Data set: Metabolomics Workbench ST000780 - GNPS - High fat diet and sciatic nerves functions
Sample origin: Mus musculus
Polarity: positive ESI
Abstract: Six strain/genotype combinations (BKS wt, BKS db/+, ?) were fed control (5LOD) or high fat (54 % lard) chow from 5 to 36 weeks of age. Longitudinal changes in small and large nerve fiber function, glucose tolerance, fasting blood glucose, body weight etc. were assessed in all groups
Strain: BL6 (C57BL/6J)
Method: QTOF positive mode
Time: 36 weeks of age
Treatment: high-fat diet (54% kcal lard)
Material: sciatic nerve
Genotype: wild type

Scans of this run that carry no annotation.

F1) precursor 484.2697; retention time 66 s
70.0677:2% 88.0768:40% 119.0853:12%
129.0551:5% 133.0852:3% 263.1281:100%
327.2010:10% 379.3226:4% 397.2001:89%
467.3638:14% 484.2729:90%

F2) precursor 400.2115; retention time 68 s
55.0644:4% 70.0686:7% 85.0253:3%
85.0315:7% 86.0326:6% 88.0770:100%
100.1132:2% 108.0925:2% 119.0869:4%
120.0898:9% 199.0748:4% 264.2657:7%
265.1313:4% 299.1647:6% 300.1678:15%
318.1225:3% 320.3276:4% 341.2684:5%
352.2747:5% 352.2999:3% 382.2941:5%
382.3156:3% 400.2114:50%

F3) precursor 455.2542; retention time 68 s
59.0628:71% 314.2435:3% 376.8252:2%
395.0188:3% 455.2528:100%

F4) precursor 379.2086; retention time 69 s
55.0547:3% 84.0896:3% 100.1129:100%
101.0586:5% 101.1166:27% 149.0253:28%
154.9352:16% 196.9455:7% 201.0498:9%
214.9608:50% 256.9633:16% 256.9989:7%
258.9522:10% 279.0981:16% 280.0973:29%
326.3040:11%

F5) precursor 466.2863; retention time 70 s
100.0774:3% 254.2479:3% 272.2588:100%
466.2849:24%

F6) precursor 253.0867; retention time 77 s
59.0626:41% 88.9367:4% 114.9540:4%
116.9681:85% 134.9783:7% 152.9853:3%
195.0366:100% 253.0864:15%

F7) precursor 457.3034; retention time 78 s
59.0635:41% 60.0689:2% 133.1043:4%
161.1285:4% 161.1434:2% 199.0735:3%
230.2667:3% 256.9612:3% 293.0337:3%
299.1645:2% 305.2281:2% 311.1122:3%
314.9869:1% 370.3170:2% 396.9911:7%
399.2442:5% 399.2624:4% 399.3365:3%
457.3007:100%

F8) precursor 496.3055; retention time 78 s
57.0702:1% 83.0880:4% 85.0260:2%
100.1136:50% 119.0822:3% 133.0937:3%
135.0826:2% 183.0014:2% 184.0754:2%
185.0701:1% 263.1263:18% 283.1786:4%
293.1739:2% 313.2592:1% 313.8615:2%
397.2029:42% 437.2116:1% 478.3197:3%
496.3071:100%

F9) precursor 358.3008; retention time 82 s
95.0856:2% 105.0754:4% 133.0646:23%
152.0677:6% 165.0696:4% 196.9171:7%
207.1021:62% 229.0437:4% 247.0473:5%
256.9640:23% 266.2485:6% 266.2607:5%
274.9733:8% 340.2895:17% 341.0938:100%
341.1778:5% 358.2985:16%

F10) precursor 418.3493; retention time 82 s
59.0685:3% 100.1105:6% 355.2759:9%
358.2153:14% 383.2861:10% 401.3409:19%
418.3516:100%

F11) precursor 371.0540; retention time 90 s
59.0626:45% 59.0720:11% 81.0689:3%
116.9679:46% 184.8554:12% 195.0365:100%
268.2563:22% 268.9406:5% 310.9893:16%
329.0047:11% 329.0162:17% 329.0778:33%
336.2931:6% 353.0465:11% 371.0584:95%

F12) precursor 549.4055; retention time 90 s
121.0652:1% 133.0850:3% 135.0861:3%
178.1165:2% 184.0714:1% 195.0322:8%
237.0810:3% 248.2079:17% 249.2070:5%
292.2264:1% 293.2309:4% 337.2617:8%
341.1346:10% 383.1506:10% 406.2309:4%
429.1317:7% 491.3183:5% 532.3834:30%
549.4105:100%

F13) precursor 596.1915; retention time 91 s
117.0098:6% 359.0794:8% 415.1415:7%
467.0334:4% 493.0908:7% 523.1027:50%
549.1529:4% 579.1649:100% 596.1926:29%

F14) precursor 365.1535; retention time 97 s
59.0618:2% 195.0364:10% 365.1501:100%

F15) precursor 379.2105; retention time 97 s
100.1158:4% 101.0637:34% 113.1347:16%
149.0217:66% 149.0386:9% 174.1363:10%
201.0428:5% 214.9560:82% 256.9608:30%
258.9531:18% 258.9727:42% 279.1010:100%
280.0941:89%

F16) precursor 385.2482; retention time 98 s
59.0626:100% 100.1158:3% 333.2854:2%
368.3224:2% 368.3929:6% 385.2506:69%

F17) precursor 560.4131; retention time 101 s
85.0999:4% 89.0656:1% 121.0645:2%
133.0844:4% 162.9521:2% 165.0885:2%
177.1142:2% 191.1098:1% 200.0687:2%
261.2239:6% 279.1632:2% 287.2329:4%
305.2420:12% 315.1848:2% 331.2602:2%
349.2760:5% 359.2071:2% 374.2346:2%
403.2342:16% 439.1899:34% 457.1946:4%
463.4160:1% 500.2206:2% 500.2419:18%
501.2357:13% 501.2572:2% 543.3831:39%
544.3253:2% 560.4108:100%

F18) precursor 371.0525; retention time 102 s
59.0634:31% 71.0872:7% 85.1063:7%
100.1141:6% 116.9662:30% 116.9774:10%
121.0654:12% 122.0682:13% 133.0860:3%
134.9786:11% 148.0775:7% 165.0911:40%
166.0923:6% 184.8545:14% 195.0337:55%
195.0561:4% 227.1283:61% 228.1291:59%
268.2650:12% 268.9467:18% 310.9822:3%
329.0028:9% 353.0430:3% 353.0735:11%
353.2737:8% 353.3188:8% 354.2679:11%
371.0532:100%

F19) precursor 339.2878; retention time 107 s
55.0588:11% 57.0739:4% 59.0632:2%
69.0729:2% 69.0831:4% 83.0906:5%
95.0876:4% 98.9759:40% 100.1136:1%
109.1037:3% 114.9617:6% 121.1016:4%
158.9956:47% 177.0099:14% 180.9773:9%
195.0402:9% 196.9147:2% 219.0178:26%
219.0522:6% 256.9490:4% 256.9678:11%
269.1196:6% 278.9210:9% 279.0211:2%
339.2906:100%

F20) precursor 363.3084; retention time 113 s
59.0631:15% 89.0603:22% 98.9775:2%
116.9692:6% 117.0700:3% 133.0866:20%
188.1175:6% 195.1232:88% 232.9941:5%
242.9552:9% 251.0437:3% 303.2036:7%
303.2180:38% 304.2257:10% 304.2419:8%
321.2235:4% 322.2749:21% 345.2112:7%
346.2806:4% 363.3051:100%

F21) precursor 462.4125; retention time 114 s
59.0646:2% 81.0745:3% 83.0889:3%
95.0910:2% 100.1136:37% 121.1012:2%
135.1107:2% 147.0642:2% 155.0140:2%
195.0363:5% 195.1244:2% 247.2380:7%
268.2621:4% 282.1835:2% 282.2759:3%
290.2836:43% 297.0100:2% 308.2946:39%
328.1687:2% 341.0179:8% 341.1962:3%
342.1942:3% 343.1961:42% 344.2007:7%
388.2680:6% 401.2115:6% 402.1806:6%
402.2073:18% 402.2372:8% 444.2877:22%
444.3041:4% 445.1017:3% 445.1487:2%
445.2044:3% 460.8242:2% 462.4127:100%

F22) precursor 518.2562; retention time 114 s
104.1071:5% 146.9803:3% 179.9872:1%
192.9567:2% 313.2772:6% 321.2099:2%
457.2042:19% 459.2494:65% 475.2224:12%
518.2638:100%

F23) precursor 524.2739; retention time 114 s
86.0966:5% 104.1087:22% 105.1097:6%
125.0023:4% 166.0632:4% 167.9780:5%
184.0728:83% 185.0778:34% 186.0777:24%
321.2102:8% 339.2896:17% 341.2884:3%
463.2202:44% 465.2549:5% 505.3530:4%
506.3485:40% 524.2761:100%

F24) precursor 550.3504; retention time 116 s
119.0878:3% 124.9971:1% 135.0863:2%
149.0258:3% 184.0744:49% 207.0641:2%
225.0508:1% 235.1521:1% 309.1381:3%
309.1888:3% 341.1465:4% 367.2831:1%
399.1789:16% 417.1814:1% 475.2051:3%
491.2488:2% 533.2589:20% 533.2961:7%
550.3488:100%

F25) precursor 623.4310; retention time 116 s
184.0775:2% 185.0723:5% 342.1932:5%
343.1947:100% 367.2844:3% 429.2140:5%
429.3470:2% 524.3574:22% 525.3734:4%
606.3104:5% 623.4318:43%

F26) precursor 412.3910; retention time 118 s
59.0634:86% 60.0587:2% 83.0878:2%
100.1132:62% 217.0192:34% 218.0218:29%
228.1952:7% 232.9810:13% 250.9814:2%
250.9945:5% 293.0092:19% 311.0128:3%
324.3189:15% 352.0376:12% 352.0593:4%
412.3885:100%

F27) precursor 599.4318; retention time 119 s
241.2775:2% 318.1884:2% 319.1948:100%
337.2079:7% 489.2537:3% 599.4365:48%

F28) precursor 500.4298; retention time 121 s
55.0561:1% 83.0874:4% 100.1130:47%
195.0340:3% 282.2800:1% 306.2933:1%
318.9102:2% 320.1904:2% 366.2461:1%
374.9649:5% 374.9792:2% 482.3379:1%
483.2930:1% 483.3564:2% 500.4295:100%

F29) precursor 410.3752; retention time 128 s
59.0630:68% 113.1348:2% 115.0758:2%
121.0231:1% 149.0231:19% 167.0378:3%
261.1494:2% 352.3306:3% 393.2265:6%
393.3225:3% 410.3740:100%

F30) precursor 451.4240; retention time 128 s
59.0632:6% 83.0872:6% 100.1124:40%
123.1186:3% 317.2819:4% 335.2932:26%
352.3192:100% 451.4221:59%

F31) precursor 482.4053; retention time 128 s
89.0612:15% 104.1084:2% 133.0865:21%
177.1125:12% 195.1217:2% 239.1460:3%
283.1751:88% 465.3770:25% 482.4020:100%

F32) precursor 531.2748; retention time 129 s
91.0550:1% 117.0722:1% 119.0864:43%
133.0659:8% 184.0711:1% 235.1488:2%
237.1619:1% 243.1048:2% 263.1264:4%
307.1177:6% 397.1990:7% 411.1705:1%
411.1838:4% 514.3814:1% 529.5648:1%
531.2729:100%

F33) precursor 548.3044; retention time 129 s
119.0864:47% 133.0650:10% 235.1474:2%
263.1288:16% 307.1190:5% 397.2014:14%
411.1801:8% 489.2375:3% 531.2726:100%
548.3038:34%

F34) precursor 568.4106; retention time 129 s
104.1079:3% 184.0722:11% 374.3011:6%
492.3409:6% 510.3542:100% 568.4048:8%

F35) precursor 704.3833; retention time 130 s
184.0734:10% 195.0335:2% 492.3461:8%
508.7441:2% 510.3523:100% 704.3828:22%

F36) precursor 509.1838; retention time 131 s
57.0726:1% 81.0696:1% 104.1091:7%
159.0757:2% 167.9797:2% 175.0137:1%
183.0283:2% 184.0657:4% 195.0331:2%
223.0519:10% 241.0600:3% 279.1145:2%
321.0240:2% 335.2168:3% 367.2866:7%
368.2911:15% 397.0513:5% 397.0677:7%
431.3886:4% 448.2424:3% 453.1257:27%
492.2948:4% 509.1837:100%

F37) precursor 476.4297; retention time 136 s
83.0911:5% 100.1128:34% 195.0372:3%
195.1255:4% 292.3004:7% 295.1944:44%
296.1978:98% 313.2036:11% 314.2090:15%
355.2083:12% 355.2299:2% 356.2209:47%
364.1738:4% 374.2169:3% 416.2459:9%
416.2841:9% 441.3350:4% 459.2764:9%
476.4279:100%

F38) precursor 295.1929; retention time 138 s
56.9664:1% 71.9528:1% 116.9680:9%
117.9701:2% 129.0207:1% 134.9767:2%
195.0366:14% 196.0406:8% 221.1152:1%
225.1217:1% 237.0828:5% 295.1954:100%

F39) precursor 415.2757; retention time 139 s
295.1949:100% 313.2074:14% 355.2171:20%
415.2804:17%

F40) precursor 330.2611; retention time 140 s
67.0568:6% 69.0714:4% 79.0567:5%
81.0732:5% 83.0870:3% 85.1024:2%
91.0564:74% 93.0713:4% 99.0802:3%
109.1040:11% 119.0896:5% 131.0875:4%
139.1147:2% 147.1177:3% 149.0247:100%
149.0947:3% 149.1299:11% 151.1168:6%
157.1252:7% 161.0997:2% 165.1298:10%
167.1182:6% 183.1363:5% 185.1364:2%
205.0871:30% 207.1498:4% 223.0606:8%
239.0815:13% 241.2045:6% 272.2567:6%
277.2203:18% 295.2119:7% 295.2264:17%
313.1446:40% 313.2680:10% 330.2600:20%
